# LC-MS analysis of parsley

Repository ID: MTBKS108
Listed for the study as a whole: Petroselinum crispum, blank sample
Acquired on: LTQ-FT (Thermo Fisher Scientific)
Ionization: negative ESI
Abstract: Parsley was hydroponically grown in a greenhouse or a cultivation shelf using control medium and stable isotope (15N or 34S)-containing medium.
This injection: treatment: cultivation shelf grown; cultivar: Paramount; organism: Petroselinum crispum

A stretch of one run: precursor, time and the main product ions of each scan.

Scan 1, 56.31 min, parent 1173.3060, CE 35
# peak_mz	Int.
481.1398	43.3
517.7246	69.1
519.2163	93.3
562.0777	90.1
562.9580	96.9
563.8394	38.6
610.5775	44.4
612.6495	100.0
675.7570	46.2
748.6660	49.2
750.2162	42.5
846.0823	43.3
959.6995	49.8
962.2434	40.2
966.1488	45.1
1120.6544	44.1
1122.3807	50.1
1129.4645	42.6

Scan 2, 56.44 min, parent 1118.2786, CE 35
# peak_mz	Int.
325.1560	33.0
502.5178	36.9
516.9793	38.8
675.7643	37.1
677.0386	49.0
748.6520	70.3
750.2084	100.0
790.0426	23.3
821.7721	25.6
846.0880	28.2
847.0903	42.3
921.2397	34.4
922.4022	23.3
959.6943	56.5
962.2624	77.1
964.8356	80.3
966.1326	46.1
967.4352	58.4

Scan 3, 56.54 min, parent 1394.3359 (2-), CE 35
# peak_mz	Int.
516.9781	77.2
517.7225	91.6
518.8427	36.7
519.2178	100.0
519.5946	32.5
559.4542	35.3
560.7729	33.1
561.2059	64.2
562.0792	93.4
562.9564	75.7
563.8370	64.3
612.6561	71.0
614.7458	80.0
750.2025	40.0
1547.7562	32.7
1660.0936	31.1
1682.2400	43.2
1690.1219	43.4

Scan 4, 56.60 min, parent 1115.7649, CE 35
# peak_mz	Int.
394.8346	32.9
480.4969	34.3
480.8160	32.9
481.1423	72.4
481.5685	27.8
516.9772	100.0
517.7222	89.1
562.9589	73.7
563.8376	61.3
614.1643	37.7
614.7467	99.9
675.3483	26.8
690.9507	79.9
846.0842	46.3
959.6934	53.7
962.2656	88.7
964.8443	94.3
967.4415	70.2

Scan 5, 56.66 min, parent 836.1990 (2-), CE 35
# peak_mz	Int.
460.6378	35.1
479.8538	37.1
480.8184	39.7
517.3443	39.3
518.8419	37.9
562.9564	81.6
615.7959	45.6
677.0294	61.5
684.0892	31.8
750.2072	46.7
845.0695	41.4
959.7125	43.5
962.2661	73.4
964.8473	100.0
967.4363	59.5
1120.6635	57.3
1124.1307	78.2
1381.8540	43.5

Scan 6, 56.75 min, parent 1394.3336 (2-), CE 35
# peak_mz	Int.
516.9782	79.1
562.0803	89.4
562.5167	33.0
562.9550	83.1
563.8358	49.9
610.5730	71.8
611.6086	43.1
612.6536	69.7
677.0259	61.3
690.9565	66.2
748.6526	40.9
750.2173	68.1
959.6959	77.2
962.2582	100.0
964.8525	98.3
966.1438	40.9
967.4317	64.6
1547.7961	44.3

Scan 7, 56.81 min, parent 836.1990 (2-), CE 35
# peak_mz	Int.
345.4792	49.9
480.4969	41.6
516.9802	42.6
519.2151	52.1
561.2025	44.9
562.0845	43.7
562.9554	43.1
612.6544	58.8
614.7437	52.4
615.7997	41.9
677.0385	55.3
750.2190	100.0
843.0996	68.9
959.6781	42.9
962.2613	85.3
964.8442	70.6
967.4238	45.1
1381.8531	50.5

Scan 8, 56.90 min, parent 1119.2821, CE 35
# peak_mz	Int.
516.8532	21.9
516.9795	71.0
519.2170	33.7
520.7228	33.0
560.3246	30.5
560.7623	43.7
562.0768	63.8
563.3988	21.7
563.8431	43.7
612.6539	68.9
614.7448	46.2
677.0275	41.5
748.6472	49.1
816.1851	22.3
962.2563	51.6
964.8315	100.0
966.1486	36.9
967.4352	37.9

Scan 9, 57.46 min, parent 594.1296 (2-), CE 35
# peak_mz	Int.
449.9506	41.2
483.7326	49.7
516.9767	79.0
520.3425	39.8
562.0773	100.0
562.9655	56.8
610.5720	38.1
612.6530	51.0
614.7411	35.6
615.7975	53.5
675.7608	63.7
690.9573	70.6
748.6513	57.1
750.2228	37.1
843.1079	99.3
959.6860	57.0
964.8515	87.5
1120.6257	38.2

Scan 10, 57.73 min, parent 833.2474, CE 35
# peak_mz	Int.
419.3759	17.5
471.7766	16.4
474.9682	18.0
475.3475	20.6
479.8532	37.0
515.2992	23.4
516.9755	77.2
519.0062	19.5
519.2184	100.0
552.5027	18.4
562.9572	61.7
564.2829	21.3
564.7327	16.4
614.1769	31.4
677.0322	34.1
690.9435	56.1
748.6545	34.2
772.8113	16.3

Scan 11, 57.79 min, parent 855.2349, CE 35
# peak_mz	Int.
325.1646	26.8
346.0885	18.9
483.7269	26.2
516.9753	54.9
517.3511	26.7
517.7203	70.3
519.2174	25.1
532.7391	19.4
561.2023	47.1
562.0812	75.0
562.9588	70.0
563.8381	38.7
610.5759	24.9
612.6506	43.6
662.6026	20.3
675.7659	34.5
677.0295	43.0
843.1105	100.0

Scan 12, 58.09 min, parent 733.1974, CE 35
# peak_mz	Int.
241.0643	26.9
325.1697	37.5
479.8499	36.5
482.4353	24.1
516.9747	45.4
517.3520	23.1
519.2172	100.0
520.7174	32.1
520.9651	23.2
559.8782	26.9
560.1855	29.8
610.5729	64.3
612.6520	56.6
674.4890	37.5
675.7568	63.4
677.0317	69.6
683.6561	26.0
690.9692	69.0

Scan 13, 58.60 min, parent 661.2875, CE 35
# peak_mz	Int.
228.2608	21.1
228.9862	21.0
325.1528	29.7
392.2019	24.5
425.2019	31.4
450.5132	29.8
515.5756	26.1
516.9785	55.8
517.7203	77.9
518.8411	24.7
519.4479	21.7
559.7537	20.8
560.3282	64.0
562.5142	37.3
562.9613	71.1
563.8421	48.5
610.5723	51.7
614.7463	100.0

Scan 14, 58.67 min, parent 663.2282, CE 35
# peak_mz	Int.
188.1227	17.4
368.7185	17.9
397.8669	20.0
479.1187	17.8
479.1765	18.6
481.1399	44.8
483.0717	38.5
509.4493	18.8
516.7317	19.5
516.9744	69.9
519.5282	18.7
560.3334	38.6
562.0792	72.6
610.1716	21.6
610.5731	64.7
613.7012	31.9
614.7504	100.0
619.2360	63.4

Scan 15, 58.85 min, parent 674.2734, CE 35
# peak_mz	Int.
272.0890	100.0
325.1614	18.4
394.8366	16.9
480.1720	12.2
483.0701	21.3
496.3595	17.1
516.9766	56.1
520.7200	17.4
522.1509	12.3
522.6232	14.3
523.6804	11.7
535.2792	12.9
535.9709	13.2
562.0793	52.0
562.9620	41.9
610.5746	25.8
613.7019	28.4
671.9752	24.7

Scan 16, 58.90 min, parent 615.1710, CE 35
# peak_mz	Int.
200.1907	19.1
325.1565	29.6
472.1319	100.0
473.1349	50.1
516.9789	76.0
517.3555	19.5
517.7233	92.8
518.8354	20.0
518.9536	23.6
519.3508	25.4
522.1034	19.0
560.3246	63.1
562.0775	98.4
562.2138	18.9
562.9576	87.3
563.8428	61.8
610.5734	48.9
612.6544	86.9

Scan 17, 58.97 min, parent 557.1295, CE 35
# peak_mz	Int.
471.1302	2.1
513.1393	100.0

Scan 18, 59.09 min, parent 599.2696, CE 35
# peak_mz	Int.
325.7585	34.2
328.9872	22.7
394.8567	22.1
395.0293	22.4
449.7528	20.9
482.1055	54.2
516.7803	20.1
516.9784	64.0
517.3423	34.9
517.9753	30.6
518.8386	66.1
518.9096	23.9
519.2159	100.0
561.2017	58.0
561.6360	32.3
561.9998	20.2
562.0786	64.1
562.7830	29.5

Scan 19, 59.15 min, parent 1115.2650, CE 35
# peak_mz	Int.
425.2093	32.4
480.9267	27.7
481.1406	58.2
516.2401	34.2
519.2187	100.0
520.3360	26.5
560.3257	44.0
560.7661	32.0
561.1987	48.3
610.5737	34.0
612.6404	35.4
614.7468	77.4
690.9627	61.3
959.7003	46.7
964.8406	64.9
966.1143	38.9
967.4341	55.2
1027.2894	63.0

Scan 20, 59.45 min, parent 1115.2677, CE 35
# peak_mz	Int.
483.7259	6.2
518.4667	5.7
518.8450	6.4
560.7659	5.2
561.2032	4.9
562.0804	12.7
613.7013	5.6
614.7521	8.5
675.7636	5.4
677.0342	7.0
690.9653	12.4
748.6567	7.7
839.1680	5.9
959.7047	9.9
962.2789	10.4
967.4385	10.4
1027.2908	100.0
1071.2843	12.0

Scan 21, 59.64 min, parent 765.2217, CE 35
# peak_mz	Int.
263.2163	36.5
425.1946	35.2
479.8574	41.9
482.1084	36.0
487.0806	37.8
516.9764	57.4
517.7216	79.8
518.0972	37.9
518.4689	39.9
520.2208	36.3
561.2000	67.8
561.6411	44.8
562.0749	85.9
562.9634	71.2
614.7457	100.0
690.9368	68.8
721.2355	53.7
747.0984	82.2

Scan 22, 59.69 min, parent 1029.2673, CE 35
# peak_mz	Int.
294.9568	14.8
315.7096	17.1
380.4662	20.4
516.9775	70.1
517.3433	23.5
561.2013	16.8
610.5764	35.0
614.8794	14.7
677.0351	59.6
690.9515	51.9
691.1493	14.7
711.0040	16.4
748.6619	41.2
843.1071	91.9
959.6890	40.1
964.8287	79.7
967.4290	51.2
985.2791	100.0

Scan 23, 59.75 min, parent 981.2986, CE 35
# peak_mz	Int.
450.5155	31.6
481.1405	29.5
502.5298	45.6
517.7239	100.0
518.0916	33.7
518.8391	41.3
519.2181	93.6
560.3325	42.8
562.9570	72.9
610.5750	53.2
615.7971	41.2
677.0399	38.5
690.9775	70.2
748.6436	56.4
840.1511	30.8
843.1164	95.1
959.7006	40.2
967.4432	64.0

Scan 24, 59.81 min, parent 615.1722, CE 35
# peak_mz	Int.
427.1407	52.3
450.2253	15.1
450.5039	14.9
451.1253	14.7
468.8025	14.0
469.1288	41.0
471.1297	100.0
513.1419	37.8
517.7217	40.2
518.1031	21.2
518.8411	16.3
519.2162	31.9
560.3225	29.3
561.1988	30.8
562.0794	43.8
562.5169	14.9
562.9591	52.3
570.2410	25.9

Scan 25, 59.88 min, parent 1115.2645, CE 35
# peak_mz	Int.
479.8525	30.4
480.4964	38.9
483.7293	42.7
518.1014	34.1
518.4664	43.3
518.8400	46.0
519.2182	61.6
562.0790	92.5
562.9564	82.4
610.5750	39.0
614.7511	86.9
673.2280	44.6
677.0303	58.7
747.1003	56.6
748.6496	66.0
964.8450	100.0
967.4377	77.0
1027.2856	86.4

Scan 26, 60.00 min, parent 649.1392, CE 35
# peak_mz	Int.
449.9470	42.1
502.5205	48.6
516.7372	26.2
518.0989	37.7
518.4688	45.1
520.2114	46.1
530.9041	35.8
539.3451	24.7
561.0477	31.2
561.2017	65.8
562.0780	45.7
562.5209	31.2
562.9594	89.3
605.1537	100.0
612.6540	43.3
614.7446	69.3
615.6147	31.8
615.7993	28.6

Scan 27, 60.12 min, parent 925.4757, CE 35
# peak_mz	Int.
449.9486	31.0
479.8535	28.1
502.5031	26.6
518.8377	23.2
519.2162	73.8
519.5897	26.3
520.0802	25.0
520.3412	21.9
559.4561	25.0
560.3284	48.4
561.2077	30.6
562.0762	48.8
562.9616	26.6
612.6469	29.3
613.6945	23.5
614.7491	60.4
690.9402	32.6
763.4305	100.0

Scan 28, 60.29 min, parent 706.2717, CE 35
# peak_mz	Int.
325.1714	23.0
425.2232	38.2
451.0810	28.9
460.1062	22.5
474.3304	24.9
480.9084	22.3
482.1099	37.5
493.9007	25.4
516.9769	47.9
517.5950	22.8
517.7271	100.0
544.6024	32.0
559.4655	45.3
561.2037	74.2
562.9568	91.5
614.7414	88.0
675.7659	57.3
677.0210	40.6

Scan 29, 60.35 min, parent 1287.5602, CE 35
# peak_mz	Int.
479.8629	26.0
517.7224	100.0
561.2004	64.6
561.6476	28.9
562.0756	40.1
612.6610	28.8
613.7009	30.1
614.7511	34.4
615.7991	34.5
675.7542	48.3
690.9511	33.0
747.0977	58.2
748.6549	51.5
964.8517	36.2
967.4345	56.0
1120.6544	54.6
1124.1521	40.5
1125.8835	45.8

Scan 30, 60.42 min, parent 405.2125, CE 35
# peak_mz	Int.
121.1556	15.7
145.0076	15.6
146.8750	13.0
147.1214	15.6
153.9787	12.8
195.0284	17.4
230.8229	20.5
233.8881	15.0
240.1603	14.4
245.0479	12.8
249.0231	21.8
269.7747	14.1
327.7335	13.2
327.7581	18.8
333.2943	13.2
341.2508	31.0
352.8873	16.1
359.2631	100.0
